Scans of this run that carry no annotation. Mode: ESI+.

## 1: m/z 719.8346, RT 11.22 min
226.950 100
362.926 41
379.921 31
242.929 20
430.926 20
378.905 17
158.951 15
381.328 14
308.900 13
394.902 13
158.961 13
216.919 13
271.175 13
129.990 12
200.954 12
295.111 12
329.221 12
334.929 12
354.875 12
600.993 12
537.919 12
107.964 12
310.913 11
472.894 11
498.886 11
243.959 11
311.922 11
312.967 11
356.256 11
469.976 11
494.572 11
265.963 11
405.941 11
448.921 11
266.061 10
353.201 10

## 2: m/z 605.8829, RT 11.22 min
200.951 100
226.949 69
265.962 49
129.989 25
404.907 25
336.925 21
226.996 18
420.884 17
266.961 17
374.923 16
216.925 16
332.167 15
430.918 15
218.917 15
538.329 15
307.952 15
243.940 14
354.167 14
158.967 13
221.054 13
603.387 13
301.214 12
310.918 12
315.910 12
333.943 12
467.305 12
90.971 12
244.926 11
277.179 11
354.886 11
401.334 11
405.929 10
239.866 10
227.957 10
401.267 9
474.214 9

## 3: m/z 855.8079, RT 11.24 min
226.950 100
430.909 47
362.926 30
446.883 26
583.875 25
498.896 23
448.906 21
447.902 20
379.912 19
674.970 15
586.910 14
352.912 14
634.854 14
235.127 13
294.949 13
378.944 13
566.897 13
228.961 13
584.430 13
311.924 13
673.895 13
265.955 12
311.008 12
158.956 12
242.921 12
531.882 12
651.847 12
474.954 12
221.085 12
541.889 12
697.450 12
120.003 11
762.958 11
451.237 11
514.859 11
429.991 11

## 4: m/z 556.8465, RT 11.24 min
158.962 100
226.952 80
218.927 33
366.910 31
159.963 25
217.922 22
515.369 21
230.943 21
294.942 19
135.006 19
238.923 19
200.951 18
228.958 18
148.980 17
162.943 16
265.965 16
136.059 15
353.091 15
217.123 15
466.258 15
298.908 14
216.921 13
502.872 13
554.843 13
336.945 13
286.099 12
336.919 12
434.871 12
201.952 11
256.962 11
140.954 11
161.799 11
202.988 11
240.915 11
362.915 10
217.003 10

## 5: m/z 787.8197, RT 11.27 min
226.952 100
336.924 51
158.966 37
242.928 33
362.927 25
498.893 25
335.928 24
430.913 23
432.924 22
379.913 21
518.951 20
613.429 20
294.940 20
369.207 19
447.898 19
381.289 18
259.913 17
417.905 17
515.900 17
608.883 17
310.914 16
364.937 16
174.936 15
420.892 15
583.191 15
634.880 15
673.541 15
243.940 14
446.903 14
472.923 14
192.150 14
470.338 14
558.843 14
784.640 14
392.410 13
546.501 13

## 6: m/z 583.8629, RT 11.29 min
226.950 100
158.961 28
242.925 21
265.963 20
243.946 19
404.945 17
257.082 14
129.988 14
174.945 13
226.997 13
243.988 13
451.270 12
310.930 12
200.952 12
381.046 12
298.906 11
581.364 11
287.160 10
381.000 10
513.581 10
270.980 10
336.930 10
553.875 10
358.881 10
385.230 9
461.034 9
244.977 9
420.898 9
327.228 9
362.926 9
519.285 9
228.963 8
437.243 8
451.330 8
197.966 8
391.907 8

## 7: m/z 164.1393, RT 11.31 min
134.097 100
135.103 89
120.082 46
148.113 34
136.108 25
164.141 23
134.118 17
120.037 17
149.120 16
153.140 16
132.080 14
117.068 13
119.060 12
106.064 11
147.093 11
124.076 11
150.125 11
121.075 9
148.145 9
118.065 8
137.074 8
160.129 5

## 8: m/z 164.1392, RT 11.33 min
134.096 100
135.103 65
119.068 18
120.078 15
105.056 14
133.088 13
149.117 12
93.071 11
121.088 10
148.107 10
164.142 9
94.074 9
162.124 8
120.161 8
136.102 7
147.097 6
136.155 5
120.948 4
105.073 3
120.128 3

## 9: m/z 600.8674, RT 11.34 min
362.928 100
226.950 88
430.919 57
158.965 40
498.900 26
566.895 18
200.954 17
570.866 17
227.954 16
197.977 15
394.883 14
242.770 14
294.943 14
228.956 13
567.886 13
379.908 13
568.887 13
597.477 12
202.958 12
361.157 12
280.997 11
431.917 11
395.884 11
265.954 11
432.329 11
447.893 11
364.926 11
264.861 10
501.916 10
141.956 10
217.116 10
243.941 10
405.296 10
465.213 10
499.907 9
587.849 9

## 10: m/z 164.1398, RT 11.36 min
135.103 100
134.094 49
120.080 26
148.113 17
136.108 16
149.119 13
121.089 9
117.055 9
91.053 9
95.065 9
150.132 8
149.144 8
147.101 8
107.079 8
119.068 7
134.918 7
105.056 6
122.086 6
132.078 6
146.104 6
137.108 4
135.853 4
135.037 3
134.942 3

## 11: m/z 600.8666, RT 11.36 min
226.953 100
362.926 42
294.940 34
158.961 23
498.906 22
430.913 20
570.877 15
432.892 12
575.394 11
190.919 10
398.163 10
160.968 10
200.960 10
400.275 10
368.917 9
583.894 9
362.974 8
366.897 8
348.928 8
311.928 8
423.899 8
291.288 8
326.849 8
420.893 8
236.130 7
530.958 7
598.332 7
258.955 7
431.480 7
242.748 7
344.067 7
567.913 7
228.953 6
364.937 6
405.917 6
467.185 6

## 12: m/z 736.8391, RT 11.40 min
226.949 100
362.926 52
702.850 34
634.864 33
566.886 33
158.965 31
430.910 28
294.938 20
498.900 15
667.624 14
431.910 14
229.058 13
159.964 13
531.993 13
605.890 13
568.353 12
258.934 12
395.225 12
446.890 12
647.339 12
431.091 11
699.876 11
265.969 11
635.896 11
568.899 11
363.941 10
229.280 10
292.960 10
709.794 10
533.877 10
270.985 10
333.949 10
363.174 10
226.996 10
673.855 9
242.930 9

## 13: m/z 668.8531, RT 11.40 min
226.950 100
362.928 72
430.909 67
294.936 50
498.899 47
158.961 37
566.879 26
634.871 19
363.927 19
336.929 17
310.140 15
431.915 14
394.956 13
269.133 13
447.879 13
505.881 13
174.936 13
536.414 13
296.942 11
381.308 11
382.167 11
327.057 11
395.209 11
228.955 10
540.357 10
283.249 10
330.178 10
394.909 10
395.284 10
422.289 10
488.860 10
601.441 10
499.901 9
309.137 9
393.917 9
493.049 9

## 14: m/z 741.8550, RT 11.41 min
226.949 100
336.924 40
362.923 28
265.966 28
158.964 26
200.951 21
242.929 18
404.913 17
498.901 17
294.940 17
266.960 14
605.058 12
286.905 12
443.931 12
472.897 11
575.822 11
368.855 10
379.923 10
333.958 10
302.978 10
378.922 10
654.860 10
437.178 9
696.432 9
363.922 9
130.013 8
447.891 8
461.193 8
365.054 8
583.884 8
468.908 8
243.933 8
430.917 8
453.218 8
469.932 8
251.129 7

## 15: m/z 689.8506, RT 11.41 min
226.949 100
430.917 35
265.956 34
420.881 30
352.889 30
336.922 26
469.932 24
362.924 23
605.934 22
315.316 20
632.903 19
470.938 18
572.893 17
474.919 16
605.901 16
556.882 16
508.579 15
673.896 15
608.889 15
200.950 14
619.531 14
676.855 14
158.961 14
294.940 14
418.954 14
498.876 14
674.878 14
417.058 13
686.417 13
686.457 13
296.154 13
135.002 13
642.830 13
276.930 12
334.248 12
421.892 12

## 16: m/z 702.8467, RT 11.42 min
430.913 100
226.950 72
362.924 63
498.901 30
294.941 27
431.919 19
158.966 10
566.889 10
702.855 8
363.924 7
634.869 6
227.949 5
499.910 5
260.924 4
217.896 4
270.320 4
228.964 4
235.118 4
324.994 3
604.715 3
391.215 3
518.533 3
567.867 3
437.153 3
496.870 3
537.917 3
404.934 3
439.190 3
585.105 3
284.909 3
327.258 3
573.842 3
129.985 3
556.868 3
557.902 3
474.906 3

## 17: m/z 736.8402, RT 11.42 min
362.923 100
226.949 91
430.911 85
566.893 25
265.963 24
634.898 20
498.910 17
353.193 16
381.277 15
472.900 14
243.945 14
704.866 14
228.957 14
700.429 14
403.274 13
283.061 13
447.917 13
294.937 12
636.895 12
227.952 12
352.894 12
355.943 12
499.909 11
693.850 11
570.870 11
477.321 11
702.852 11
463.016 11
563.103 11
566.903 11
158.964 10
201.961 10
388.155 10
530.864 10
490.851 10
462.874 10

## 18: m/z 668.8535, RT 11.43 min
226.950 100
430.915 46
362.928 32
566.881 18
294.938 17
158.965 14
634.870 13
432.920 11
174.944 11
498.901 10
295.942 9
381.300 9
363.925 9
250.155 9
353.926 9
182.169 8
468.893 8
666.349 7
279.177 7
463.873 7
227.955 7
499.896 7
629.903 7
258.969 7
467.067 6
472.896 6
276.934 6
364.932 6
567.888 6
634.973 6
200.951 6
209.079 6
283.262 6
425.070 6
626.869 6
638.568 6

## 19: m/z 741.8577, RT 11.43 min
226.950 100
265.960 65
200.949 51
158.963 46
404.927 42
430.915 32
362.927 28
469.907 23
498.898 22
336.924 21
197.971 17
519.100 16
479.323 16
242.920 15
385.235 15
404.917 15
294.929 15
476.656 14
201.958 14
333.954 14
614.957 14
566.874 14
227.961 13
334.000 13
401.919 13
582.862 13
597.387 12
472.892 12
401.946 12
503.891 12
588.392 11
266.002 11
579.903 11
404.906 11
466.839 11
533.320 11

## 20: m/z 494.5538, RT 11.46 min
226.947 100
319.226 45
250.940 44
210.088 34
277.149 34
218.119 32
447.206 31
426.315 29
340.999 29
282.168 28
327.230 28
407.317 28
434.254 28
492.171 28
368.981 26
135.051 25
158.963 25
357.146 25
216.917 23
381.297 23
238.119 23
303.179 23
492.555 21
383.075 21
491.310 21
216.948 20
491.363 20
366.314 19
301.152 18
270.327 11

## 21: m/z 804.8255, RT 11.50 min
430.915 100
226.951 95
362.923 53
498.899 38
634.880 27
702.857 27
566.887 24
431.915 21
770.872 20
106.954 17
226.977 16
294.936 14
527.958 14
671.179 14
363.934 13
364.930 13
407.225 13
674.881 12
635.868 11
685.448 11
703.877 11
200.959 11
534.891 11
537.908 11
584.900 11
600.857 11
160.963 10
420.983 10
432.912 10
500.908 10
568.887 10
801.540 10
533.189 10
601.184 10
666.860 10
702.952 10

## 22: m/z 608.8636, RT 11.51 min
200.952 100
226.951 62
265.963 19
336.929 19
270.974 18
158.964 18
129.982 14
606.422 14
135.003 14
266.966 13
268.963 13
404.926 12
294.944 12
326.062 12
430.899 12
228.949 11
268.935 11
197.970 11
606.657 11
192.106 11
362.937 11
243.940 10
379.927 10
538.810 10
447.893 10
249.112 10
258.913 10
235.128 9
266.990 9
606.863 9
423.916 9
218.087 9
230.198 9
242.924 9
413.276 8
437.250 8

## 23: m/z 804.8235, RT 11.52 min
226.949 100
362.927 56
430.912 33
498.901 31
566.884 29
634.874 23
158.964 22
702.846 16
770.847 15
226.988 15
709.401 14
710.373 13
802.493 13
363.931 12
567.905 12
296.913 11
504.483 11
583.895 11
378.889 11
446.042 11
294.937 10
394.045 10
540.878 10
703.855 10
227.958 10
362.967 10
431.905 10
600.838 10
733.842 10
774.828 10
228.956 9
635.893 9
244.918 9
801.710 9
432.925 9
705.852 9

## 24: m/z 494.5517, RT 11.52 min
158.963 100
216.922 43
318.786 38
361.153 36
398.863 35
357.155 31
385.233 29
265.967 28
180.105 24
309.208 24
358.147 23
490.452 21
353.273 20
181.076 19
342.162 17
433.053 16
365.972 15
226.949 14
492.778 11
490.765 9

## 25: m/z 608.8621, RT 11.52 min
200.953 100
226.950 39
158.964 32
265.962 23
270.973 23
270.004 20
313.102 19
326.278 19
337.938 18
243.940 18
129.986 17
120.002 17
362.926 17
294.937 17
315.137 17
430.895 17
152.977 15
606.375 15
348.999 15
404.904 14
135.001 14
336.929 14
268.949 13
464.303 13
506.569 13
523.332 13
378.930 13
402.848 13
104.926 12
132.989 12
201.956 12
398.887 12
270.940 12
361.183 12
337.232 12
295.936 12

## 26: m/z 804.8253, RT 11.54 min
226.952 100
362.925 94
430.915 62
431.926 27
498.895 23
634.843 21
294.944 20
702.853 20
568.896 18
566.887 17
447.901 16
770.844 15
446.870 14
158.972 14
469.338 14
771.847 13
437.196 13
634.911 13
554.927 13
639.879 13
227.963 13
567.899 12
462.859 12
431.518 11
464.912 11
634.875 11
673.899 11
326.191 11
626.817 11
475.047 10
363.923 10
379.921 10
708.784 10
636.877 10
670.112 10
159.975 10

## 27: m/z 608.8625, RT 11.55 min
200.952 100
404.916 60
226.955 60
336.927 39
472.895 35
265.964 29
447.913 26
401.929 25
607.324 16
268.940 16
270.975 15
337.945 14
498.883 14
339.073 14
437.192 14
407.017 14
446.887 13
271.996 13
294.927 13
469.916 12
473.907 12
537.227 12
158.960 12
544.851 12
378.880 11
474.969 11
266.968 11
540.887 11
430.911 11
511.899 11
606.426 11
242.929 10
271.703 10
362.931 10
512.876 10
379.896 10

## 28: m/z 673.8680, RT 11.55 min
200.951 100
226.952 78
158.964 48
265.963 37
336.925 32
404.921 28
266.971 20
379.923 18
218.961 17
430.915 17
242.930 17
262.193 16
447.897 16
363.938 16
378.922 16
288.029 16
268.965 15
558.872 15
227.951 14
604.614 14
401.930 14
443.930 14
362.926 14
459.197 14
188.958 13
294.932 13
671.564 13
173.125 13
264.933 13
316.190 13
465.195 13
473.807 13
538.875 13
218.923 13
270.979 13
352.891 13

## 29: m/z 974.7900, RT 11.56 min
498.901 100
430.915 100
566.882 96
226.951 88
362.922 77
634.874 54
431.920 28
838.838 25
294.939 25
635.892 22
158.965 20
568.869 19
702.859 16
703.867 12
227.953 12
265.969 12
500.906 12
567.889 11
364.978 11
336.942 10
859.199 10
700.818 10
309.074 10
549.211 10
971.751 10
295.952 10
499.892 9
439.315 9
770.840 9
907.767 9
961.776 9
495.589 9
240.057 9
488.873 9
809.849 9
446.822 8

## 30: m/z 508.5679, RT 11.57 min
129.990 100
158.966 78
200.952 59
361.200 54
449.189 48
197.978 44
226.952 44
242.121 43
244.976 43
242.282 41
258.278 39
373.198 39
326.122 36
336.942 34
481.543 34
373.148 33
176.953 32
506.821 30
243.939 29
371.168 28
506.315 28
242.217 24
159.944 23
505.469 22
228.762 19
504.503 17
232.061 15

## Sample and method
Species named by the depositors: Scleractinia
Mass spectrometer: maXis
Preparation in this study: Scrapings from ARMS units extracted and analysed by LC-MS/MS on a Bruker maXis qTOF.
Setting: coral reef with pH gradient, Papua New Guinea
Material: ARMS unit scrapings
Method: maXis qTOF LC-MS
Project: Papua New Guinea pH gradient ARMS
Keywords: marine, coral, ARMS
